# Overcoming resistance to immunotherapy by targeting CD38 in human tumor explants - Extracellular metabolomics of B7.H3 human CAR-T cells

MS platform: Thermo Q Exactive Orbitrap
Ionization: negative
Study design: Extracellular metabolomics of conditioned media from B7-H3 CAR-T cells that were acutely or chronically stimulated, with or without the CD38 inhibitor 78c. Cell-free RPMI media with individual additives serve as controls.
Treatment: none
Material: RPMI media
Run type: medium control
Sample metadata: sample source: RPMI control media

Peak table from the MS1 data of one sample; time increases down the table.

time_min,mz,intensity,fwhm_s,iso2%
7.20,317.018,9.2e5,3,-
7.20,191.030,8.9e5,10,-
7.20,155.046,8.2e5,7,-
7.20,128.021,7.5e5,14,-
7.20,274.056,7.4e5,26,-
7.20,169.014,6.7e5,10,-
7.20,231.031,6.6e5,5,-
7.20,285.024,6.1e5,8,-
7.20,257.030,5.7e5,5,-
7.20,197.056,5.2e5,6,-
7.20,345.063,5.1e5,6,-
7.20,137.035,4.4e5,14,-
7.20,377.072,4.3e5,9,-
7.20,315.072,4.1e5,5,-
7.20,389.053,4.0e5,6,-
7.20,213.040,3.8e5,11,-
7.20,169.061,3.5e5,10,-
7.20,118.051,3.3e5,20,-
7.20,116.082,2.4e5,9,-
7.22,199.024,2.1e6,9,-
7.22,180.033,1.5e6,8,-
7.22,215.067,1.4e6,11,-
7.22,117.069,1.1e6,11,-
7.22,330.063,7.0e5,8,-
7.22,211.024,5.5e5,5,-
7.22,174.016,5.4e5,7,-
7.22,292.067,4.2e5,10,-
7.22,171.041,3.3e5,13,-
7.24,283.118,1.2e6,10,-
7.24,229.082,8.6e5,9,-
7.24,173.026,8.5e5,6,-
7.24,165.991,6.9e5,11,-
7.24,178.072,5.1e5,9,-
7.24,256.067,4.9e5,7,-
7.24,154.014,4.5e5,10,-
7.24,301.041,4.2e5,6,-
7.24,142.014,4.1e5,6,-
7.24,218.067,3.8e5,5,-
7.24,270.101,3.6e5,9,-
7.24,212.017,3.5e5,9,-
7.24,207.051,3.3e5,20,-
7.24,125.035,3.2e5,6,-
7.24,223.046,2.8e5,9,-
7.24,167.046,2.5e5,5,-
7.26,186.077,7.8e5,11,-
7.26,289.056,6.8e5,14,-
7.26,205.035,5.0e5,10,-
7.26,121.082,4.4e5,9,-
7.26,427.133,4.4e5,9,-
7.26,197.045,4.4e5,8,-
7.26,137.104,3.7e5,34,-
7.26,301.067,3.3e5,7,-
7.28,120.069,2.2e6,5,-
7.28,159.066,1.7e6,9,-
7.28,116.067,1.6e6,10,-
7.28,200.020,7.6e5,10,-
7.28,236.004,6.8e5,14,-
7.28,339.104,5.8e5,10,-
7.28,116.035,4.1e5,32,-
7.30,304.067,1.0e6,11,-
7.30,99.008,8.7e5,8,-
7.30,187.097,4.1e5,25,-
7.31,161.009,1.6e6,10,-
7.31,214.021,1.1e6,9,-
7.31,245.030,9.1e5,21,-
7.31,173.056,6.1e5,11,-
7.31,114.051,5.9e5,9,-
7.31,114.020,4.5e5,10,-
7.33,170.997,1.4e6,8,-
7.33,232.924,6.5e5,8,-
7.33,152.023,4.9e5,9,-
7.33,241.035,3.8e5,15,-
7.33,208.059,2.7e5,9,-
7.35,273.072,1.3e6,31,-
7.35,319.067,9.7e5,14,-
7.35,229.035,6.3e5,21,-
7.35,177.999,4.9e5,7,-
7.35,203.056,4.4e5,20,-
7.35,212.004,2.9e5,8,-
7.35,130.998,2.6e5,16,-
7.37,263.040,8.8e5,23,-
7.37,98.025,7.5e5,81,-
7.37,156.077,4.8e5,14,-
7.37,88.040,4.6e5,20,-
7.37,145.050,3.6e5,14,-
7.37,278.938,3.4e5,7,-
7.37,284.041,3.4e5,17,-
7.37,318.063,2.8e5,8,-
7.39,166.054,1.4e6,77,-
7.39,100.985,1.1e6,75,-
7.39,244.046,4.9e5,9,-
7.39,239.140,3.4e5,31,-
7.39,119.066,2.9e5,11,-
7.41,181.025,1.2e6,13,-
7.41,391.032,8.3e5,9,-
7.41,391.088,4.0e5,23,-
7.41,215.837,3.7e5,10,-
7.41,80.012,2.8e5,37,-
7.43,293.996,1.2e6,13,-
7.43,227.067,9.2e5,23,-
7.43,361.077,5.6e5,24,-
7.43,114.088,3.0e5,13,-
7.43,74.025,2.4e5,68,-
7.45,228.051,1.4e6,13,-
7.45,142.051,3.9e5,36,-
7.47,251.003,3.5e5,16,-
7.47,390.981,3.4e5,16,-
7.49,371.974,8.1e5,13,-
7.49,100.040,6.3e5,56,-
7.49,350.077,4.0e5,12,-
7.51,351.074,1.7e6,12,-
7.51,461.074,1.4e6,13,-
7.51,303.035,1.1e6,32,-
7.51,183.077,8.3e5,16,-
7.51,359.062,7.6e5,26,-
7.51,187.108,5.7e5,13,-
7.51,201.004,4.0e5,13,-
7.53,153.067,1.1e6,16,-
7.53,201.088,6.4e5,23,-
7.53,465.105,4.0e5,9,-
7.53,182.046,3.8e5,16,-
7.53,91.022,3.8e5,76,-
7.53,239.019,3.7e5,28,-
7.53,460.077,2.7e5,15,-
7.53,405.132,2.5e5,7,-
7.54,287.040,8.1e5,17,-
7.54,183.029,4.4e5,16,-
7.54,349.077,4.3e5,17,-
7.54,139.999,3.7e5,8,-
7.54,240.051,2.7e5,25,-
7.54,80.965,2.7e5,69,-
7.56,255.034,7.6e5,12,-
7.56,176.071,6.6e5,68,-
7.56,332.135,4.0e5,8,-
7.56,258.920,3.7e5,30,-
7.56,177.057,2.7e5,12,-
7.56,373.077,2.7e5,16,-
7.58,249.061,1.7e6,22,-
7.58,277.056,1.6e6,16,-
7.58,141.019,1.3e6,14,-
7.58,265.056,1.3e6,14,-
7.58,420.119,1.3e6,9,-
7.58,119.050,1.1e6,10,-
7.58,364.039,1.1e6,13,-
7.58,453.088,8.4e5,17,-
7.58,153.019,7.3e5,18,-
7.58,218.022,6.7e5,12,-
7.58,333.012,6.6e5,9,-
7.58,169.014,6.3e5,17,-
7.58,586.179,5.1e5,9,-
7.58,530.119,5.0e5,15,-
7.58,311.115,4.6e5,8,-
7.58,391.154,4.3e5,13,-
7.58,286.555,4.0e5,16,-
7.58,340.052,3.8e5,18,-
7.58,520.989,3.5e5,8,-
7.58,258.061,3.3e5,20,-
7.58,213.040,3.1e5,20,-
7.58,381.030,3.1e5,31,-
7.58,225.040,2.8e5,16,-
7.58,233.066,2.8e5,24,-
7.58,253.092,2.7e5,17,-
7.58,227.103,2.6e5,58,-
7.58,256.046,2.5e5,16,-
7.58,155.035,2.4e5,21,-
7.60,531.115,2.3e6,12,-
7.60,163.040,2.1e6,10,-
7.60,259.045,1.9e6,24,-
7.60,354.031,1.6e6,10,-
7.60,243.050,1.3e6,13,-
7.60,399.096,1.1e6,9,-
7.60,237.124,8.8e5,67,-
7.60,393.149,8.5e5,10,-
7.60,185.056,8.1e5,12,-
7.60,257.030,7.0e5,36,-
7.60,405.104,5.9e5,13,-
7.60,181.063,5.9e5,10,-
7.60,352.088,4.9e5,29,-
7.60,575.108,4.8e5,15,-
7.60,339.110,4.6e5,9,-
7.60,469.083,4.3e5,18,-
7.60,159.030,3.8e5,14,-
7.60,123.902,3.8e5,49,-
7.60,200.056,2.5e5,24,-
7.60,145.061,2.5e5,13,-
7.60,183.041,2.4e5,29,-
7.62,287.058,8.7e5,20,-
7.62,442.016,8.3e5,14,-
7.62,189.090,8.2e5,12,-
7.62,260.053,6.9e5,16,-
7.62,361.140,6.0e5,8,-
7.62,464.118,3.7e5,12,-
7.62,294.179,3.1e5,37,-
7.62,154.998,2.8e5,14,-
7.62,534.145,2.5e5,15,-
7.64,168.077,2.2e6,10,-
7.64,264.077,1.4e6,8,-
7.64,286.053,1.2e6,17,-
7.64,252.087,1.1e6,16,-
7.64,154.947,7.0e5,26,-
7.64,476.104,5.2e5,10,-
7.64,261.072,5.1e5,15,-
7.64,189.076,4.0e5,17,-
7.64,212.075,3.6e5,15,-
7.64,242.041,3.4e5,18,-
7.64,162.056,3.1e5,28,-
7.64,134.061,3.0e5,14,-
7.64,169.062,2.7e5,21,-
7.64,180.079,2.6e5,9,-
7.64,440.119,2.4e5,8,-
7.64,187.072,2.4e5,15,-
7.66,573.115,2.7e6,17,-
7.66,208.993,2.1e6,12,-
7.66,304.980,1.0e6,12,-
7.66,207.996,5.4e5,12,-
7.66,291.072,4.6e5,21,-
7.66,301.067,4.2e5,21,-
7.66,391.068,3.3e5,8,-
7.66,345.082,3.1e5,18,-
7.66,379.122,3.0e5,22,-
7.66,144.066,2.9e5,30,-
7.66,169.098,2.8e5,64,-
7.68,286.970,2.1e6,13,-
7.68,233.047,2.0e6,10,-
7.68,374.077,1.7e6,10,-
7.68,170.046,7.0e5,21,-
7.68,285.974,4.7e5,14,-
7.68,232.050,3.9e5,8,-
7.68,364.947,3.5e5,13,-
7.68,303.984,2.7e5,10,-
7.68,298.056,2.4e5,22,-
7.70,172.958,2.3e6,28,-
7.70,218.035,1.4e6,10,-
7.70,107.036,8.9e5,5,-
7.70,232.924,7.7e5,8,-
7.70,203.037,7.1e5,7,-
7.70,249.042,3.6e5,13,-
7.70,261.042,2.9e5,14,-
7.70,178.051,2.8e5,38,-
7.70,263.057,2.8e5,12,-
7.70,128.040,2.7e5,9,-
7.70,173.957,2.6e5,35,-
7.70,175.062,2.5e5,5,-
7.72,393.092,6.2e5,8,-
7.72,198.954,5.9e5,33,-
7.74,305.032,8.2e5,17,-
7.74,278.068,7.7e5,10,-
7.74,406.062,6.1e5,15,-
7.74,328.048,3.4e5,12,-
7.74,283.057,3.4e5,18,-
7.76,533.161,3.3e5,15,-
7.76,224.002,2.8e5,10,-
7.79,304.048,1.4e6,14,-
7.79,300.039,1.2e6,51,-
7.79,231.062,9.5e5,37,-
7.79,382.062,6.9e5,32,-
7.79,294.009,5.2e5,12,-
7.79,460.090,4.9e5,10,-
7.79,371.987,4.7e5,10,-
7.79,303.051,4.2e5,13,-
7.79,425.057,2.6e5,12,-
7.81,135.045,1.9e6,43,-
7.81,381.077,1.3e6,30,-
7.81,142.014,1.2e6,36,-
7.81,364.001,6.4e5,10,-
7.81,405.080,5.8e5,13,-
7.81,196.061,3.8e5,21,-
7.81,194.905,3.2e5,10,-
7.81,438.984,2.7e5,10,-
7.83,330.046,3.8e5,15,-
7.83,222.098,3.4e5,13,-
7.85,361.007,2.7e6,29,10
7.85,71.014,1.4e6,6,-
7.85,360.011,6.6e5,18,-
7.85,235.045,6.1e5,30,-
7.85,371.046,5.3e5,13,-
7.85,396.046,2.8e5,15,-
7.87,233.030,2.1e6,17,-
7.87,187.024,1.9e6,17,-
7.87,170.997,1.8e6,13,-
7.87,448.114,1.5e6,15,-
7.87,573.075,6.5e5,15,-
7.87,402.085,4.9e5,9,-
7.87,397.042,4.7e5,14,-
7.87,322.077,3.9e5,13,-
7.87,394.098,3.7e5,10,-
7.87,127.040,3.2e5,22,-
7.87,438.093,3.2e5,23,-
7.87,364.052,3.0e5,25,-
7.89,421.079,1.9e6,12,-
7.89,549.055,9.1e5,24,-
7.89,227.078,7.2e5,12,-
7.89,261.108,5.6e5,18,-
7.89,397.115,5.4e5,14,-
7.89,572.078,4.5e5,18,-
7.89,122.975,3.1e5,44,-
7.93,439.089,1.3e6,22,-
7.93,380.072,1.1e6,22,-
7.93,379.087,1.0e6,24,-
7.93,480.120,6.4e5,12,-
7.93,290.051,3.2e5,22,-
7.95,481.117,9.9e5,12,-
7.95,317.051,9.8e5,22,-
7.95,103.999,6.3e5,64,-
7.95,571.075,6.1e5,20,-
7.95,327.038,3.1e5,16,-
7.95,359.119,3.0e5,15,-
7.95,446.084,2.7e5,15,-
7.95,407.099,2.5e5,15,-
7.97,468.104,2.5e6,14,-
7.97,307.084,1.0e6,20,-
7.97,350.089,8.3e5,20,-
7.97,387.056,5.2e5,32,-
7.97,115.020,5.1e5,10,-
7.97,365.090,4.1e5,22,-
7.97,158.061,3.7e5,30,-
7.97,352.093,3.5e5,11,-
7.97,335.079,3.5e5,22,-
7.97,531.127,3.3e5,9,-
7.97,512.113,2.5e5,14,-
7.97,306.087,2.4e5,18,-
7.99,378.072,1.9e6,22,-
7.99,337.094,1.7e6,13,-
7.99,293.051,1.6e6,30,-
7.99,76.970,1.6e6,75,-
7.99,151.996,1.4e6,35,-
7.99,149.045,1.4e6,14,-
7.99,205.052,1.2e6,20,-
7.99,162.040,1.1e6,23,-
7.99,393.083,8.8e5,18,-
7.99,616.087,7.8e5,31,-
7.99,127.999,6.8e5,43,-
7.99,347.078,6.6e5,20,-
7.99,422.111,6.1e5,16,-
7.99,465.105,5.6e5,20,-
7.99,406.079,5.5e5,25,-
7.99,163.113,5.4e5,60,-
7.99,420.082,4.8e5,13,-
7.99,409.079,4.2e5,13,-
7.99,336.098,4.2e5,10,-
7.99,242.051,3.9e5,15,-
7.99,659.130,3.6e5,15,-
7.99,209.030,3.4e5,36,-
7.99,444.085,3.1e5,18,-
7.99,566.135,3.1e5,18,-
7.99,403.116,2.8e5,10,-
7.99,546.171,2.7e5,14,-
7.99,437.110,2.6e5,22,-
7.99,102.019,2.6e5,39,-
7.99,594.091,2.4e5,23,-
8.00,215.032,2.5e6,13,-
8.00,394.079,2.1e6,17,26
8.00,471.078,2.0e6,20,-
8.00,377.088,1.9e6,22,-
8.00,85.029,1.6e6,17,-
8.00,95.980,1.3e6,74,-
8.00,547.167,1.1e6,10,-
8.00,153.016,1.1e6,17,-
8.00,165.040,1.1e6,43,-
8.00,364.069,1.1e6,20,-
8.00,411.095,7.5e5,18,-
8.00,320.079,5.5e5,11,-
8.00,657.151,5.2e5,8,-
8.00,371.083,4.3e5,20,-
8.00,435.095,3.6e5,17,-
8.00,423.094,3.6e5,21,-
8.00,392.080,3.3e5,14,-
8.00,425.110,3.2e5,18,-
8.00,419.034,3.1e5,24,-
8.00,72.993,3.1e5,18,-
8.00,453.105,2.7e5,23,-
8.00,212.017,2.6e5,24,-
8.00,353.156,2.5e5,10,-
8.02,282.033,2.0e6,22,-
8.02,492.103,1.7e6,20,-
8.02,217.029,8.5e5,14,-
8.02,463.092,7.2e5,16,-
8.02,553.160,6.4e5,14,-
8.02,95.014,6.1e5,13,-
8.02,234.061,5.9e5,38,-
8.02,284.039,5.7e5,13,-
8.02,395.100,5.7e5,21,-
8.02,349.093,5.1e5,21,-
8.02,91.778,4.5e5,13,-
8.02,377.072,4.3e5,18,-
8.02,375.091,4.0e5,10,-
8.02,204.056,3.9e5,17,-
8.02,324.065,3.9e5,21,-
8.02,393.102,3.0e5,20,-
8.02,743.207,2.7e5,10,-
8.02,757.204,2.4e5,8,-
8.02,306.100,2.4e5,22,-
8.04,348.074,2.5e6,20,-
8.04,277.073,1.9e6,13,-
8.04,397.079,1.6e6,18,-
8.04,445.082,1.4e6,18,-
8.04,262.056,1.2e6,24,-
8.04,308.098,1.1e6,15,-
8.04,511.110,1.0e6,15,-
8.04,481.100,7.5e5,20,-
